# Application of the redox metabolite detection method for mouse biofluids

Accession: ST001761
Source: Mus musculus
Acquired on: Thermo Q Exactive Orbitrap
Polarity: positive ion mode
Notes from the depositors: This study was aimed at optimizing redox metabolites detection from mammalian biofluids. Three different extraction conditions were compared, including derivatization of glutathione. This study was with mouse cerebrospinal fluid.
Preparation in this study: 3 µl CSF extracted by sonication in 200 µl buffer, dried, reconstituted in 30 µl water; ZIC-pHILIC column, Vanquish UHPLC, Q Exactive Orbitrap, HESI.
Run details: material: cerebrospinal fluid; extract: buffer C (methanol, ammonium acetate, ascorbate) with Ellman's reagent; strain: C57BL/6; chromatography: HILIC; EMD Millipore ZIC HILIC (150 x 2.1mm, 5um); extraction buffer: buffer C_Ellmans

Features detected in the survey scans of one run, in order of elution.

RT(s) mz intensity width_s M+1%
615 149.060 3.1e4 37 -
615 679.040 2.3e4 9 -
615 154.134 2.2e4 11 -
617 469.017 1.2e5 41 -
617 367.012 1.1e5 36 -
617 400.999 7.3e4 31 -
617 211.019 4.3e4 40 -
617 74.060 3.3e4 74 -
617 256.263 2.4e4 11 -
620 231.097 1.2e5 31 -
620 270.982 5.1e4 40 -
620 661.031 5.1e4 28 -
620 209.003 4.8e4 24 -
620 269.044 4.1e4 52 -
620 229.235 2.7e4 11 -
620 190.972 2.6e4 15 -
620 154.086 2.4e4 15 -
620 158.165 2.1e4 15 -
622 159.149 6.0e4 126 -
622 615.227 5.1e4 15 -
622 758.219 2.9e4 37 -
622 308.117 2.2e4 13 -
624 382.989 8.2e4 39 -
624 235.092 6.0e4 13 -
624 580.322 5.8e4 78 -
624 683.025 3.8e4 15 -
624 602.020 3.7e4 20 -
624 476.321 3.3e4 37 -
624 312.228 3.2e4 11 -
624 362.015 3.1e4 9 -
624 233.174 2.9e4 39 -
624 156.149 2.8e4 33 -
624 127.075 2.6e4 15 -
624 109.101 2.2e4 20 -
626 418.961 1.1e5 11 -
626 271.027 8.9e4 13 -
626 415.009 6.0e4 9 -
626 117.139 4.7e4 76 -
626 124.040 4.3e4 28 -
626 178.123 3.7e4 153 -
626 166.046 3.6e4 37 -
626 431.384 3.3e4 99 -
626 556.440 3.2e4 11 -
626 141.091 3.2e4 50 -
626 305.268 3.0e4 11 -
626 204.050 3.0e4 11 -
626 614.482 2.8e4 13 -
626 190.035 2.8e4 9 -
626 238.180 2.8e4 31 -
626 172.097 2.7e4 31 -
626 106.086 2.6e4 33 -
626 74.113 2.2e4 11 -
626 158.118 2.2e4 13 -
626 220.177 2.2e4 13 -
626 752.513 1.9e4 9 -
628 196.980 7.3e4 15 -
628 278.012 4.8e4 15 -
628 374.062 3.8e4 96 -
628 253.179 3.2e4 13 -
628 178.035 3.2e4 144 -
628 117.102 2.9e4 42 -
628 211.169 2.5e4 15 -
628 193.122 2.5e4 9 -
628 533.387 2.3e4 9 -
631 240.142 4.1e4 265 -
631 126.055 3.0e4 37 -
631 436.991 2.8e4 9 -
631 225.196 2.4e4 9 -
631 143.107 2.4e4 11 -
631 493.350 2.0e4 9 -
633 164.103 1.1e5 17 -
633 249.108 7.9e4 17 -
633 441.162 7.4e4 37 -
633 221.003 6.1e4 13 -
633 261.120 3.1e4 26 -
633 129.066 3.0e4 9 -
633 132.102 3.0e4 20 -
633 246.001 3.0e4 9 -
633 336.310 2.9e4 17 -
633 135.080 2.6e4 17 -
635 150.998 9.6e4 17 -
635 476.394 9.1e4 124 -
635 167.081 6.6e4 68 -
635 356.956 4.9e4 15 -
635 222.982 4.8e4 15 -
635 340.393 4.4e4 22 -
635 293.084 3.7e4 13 -
635 320.000 3.3e4 20 -
635 518.431 2.9e4 22 -
635 139.075 2.8e4 9 -
635 185.165 2.8e4 28 -
635 122.060 2.7e4 9 -
635 362.210 2.5e4 11 -
635 220.133 2.4e4 24 -
637 220.925 6.5e4 20 -
637 444.331 4.9e4 62 -
637 142.026 4.7e4 13 -
637 185.092 4.2e4 17 -
637 186.149 3.6e4 26 -
637 535.264 3.1e4 13 -
637 138.091 3.1e4 48 -
637 164.128 2.9e4 17 -
637 212.212 2.7e4 17 -
637 191.111 2.6e4 11 -
637 236.113 2.6e4 15 -
637 577.413 2.5e4 17 -
637 588.446 2.5e4 15 -
637 128.071 2.2e4 11 -
639 164.930 1.0e5 17 -
639 203.006 7.9e4 39 -
639 156.138 4.7e4 347 -
639 300.891 4.4e4 22 -
639 84.044 3.5e4 22 -
639 124.040 3.2e4 118 -
639 237.169 2.9e4 20 -
639 168.123 2.8e4 24 -
639 164.008 2.6e4 13 -
639 194.154 2.0e4 11 -
639 445.119 2.0e4 13 -
641 262.906 7.4e4 15 -
641 335.073 3.7e4 11 -
641 357.282 3.7e4 55 -
641 179.064 2.6e4 15 -
644 218.984 7.3e4 17 -
644 217.950 3.5e4 15 -
644 138.055 3.2e4 66 -
644 166.064 3.1e4 26 -
644 140.118 2.9e4 28 -
646 173.165 5.2e4 250 -
646 372.065 4.9e4 77 -
646 132.102 3.8e4 85 -
646 708.487 3.5e4 52 -
646 364.136 3.2e4 13 -
646 360.977 3.2e4 15 -
646 285.200 2.8e4 11 -
646 394.933 2.6e4 9 -
646 170.165 2.6e4 13 -
646 109.101 2.5e4 24 -
646 120.044 2.5e4 9 -
646 128.034 2.5e4 15 -
648 123.117 3.1e4 46 -
648 150.027 3.0e4 50 -
648 125.096 2.8e4 13 -
648 685.201 2.6e4 13 -
648 252.123 2.4e4 13 -
650 139.018 1.1e5 50 -
650 372.951 8.0e4 31 -
650 177.055 3.4e4 50 -
650 203.053 3.3e4 22 -
650 464.143 2.3e4 17 -
650 332.999 2.2e4 11 -
652 626.030 8.6e4 17 -
652 602.956 6.9e4 20 -
652 504.980 5.7e4 15 -
652 216.018 5.6e4 24 -
652 350.326 5.4e4 35 -
652 253.103 5.2e4 17 -
652 309.984 4.3e4 28 -
652 144.102 4.2e4 24 -
652 246.985 3.9e4 9 -
652 174.992 3.7e4 24 -
652 380.336 3.3e4 122 -
652 305.268 3.0e4 52 -
652 253.179 3.0e4 24 -
652 454.997 2.9e4 9 -
652 340.393 2.9e4 13 -
652 212.164 2.9e4 24 -
652 153.127 2.3e4 15 -
652 247.226 1.9e4 9 -
655 274.975 1.2e5 37 -
655 294.006 4.7e4 26 -
655 417.040 3.7e4 44 -
655 241.067 3.2e4 11 -
655 280.104 3.0e4 11 -
655 436.932 2.8e4 22 -
655 226.159 2.7e4 28 -
655 186.185 2.7e4 15 -
655 196.982 2.7e4 13 -
655 189.123 2.5e4 9 -
655 251.046 2.3e4 37 -
655 278.268 2.1e4 26 -
655 759.220 2.0e4 11 -
657 566.027 8.4e4 26 -
657 476.979 6.9e4 17 -
657 162.998 6.1e4 17 -
657 268.966 5.3e4 26 -
657 200.040 3.9e4 17 -
657 240.033 3.4e4 26 -
657 165.051 3.1e4 15 -
657 419.075 2.9e4 13 -
657 122.096 2.8e4 28 -
657 569.009 2.7e4 11 -
657 135.080 2.5e4 20 -
657 168.138 2.3e4 9 -
657 206.067 2.3e4 13 -
657 290.949 2.1e4 13 -
657 96.081 2.0e4 9 -
659 130.086 4.6e4 79 -
659 257.044 3.1e4 11 -
659 152.071 3.1e4 35 -
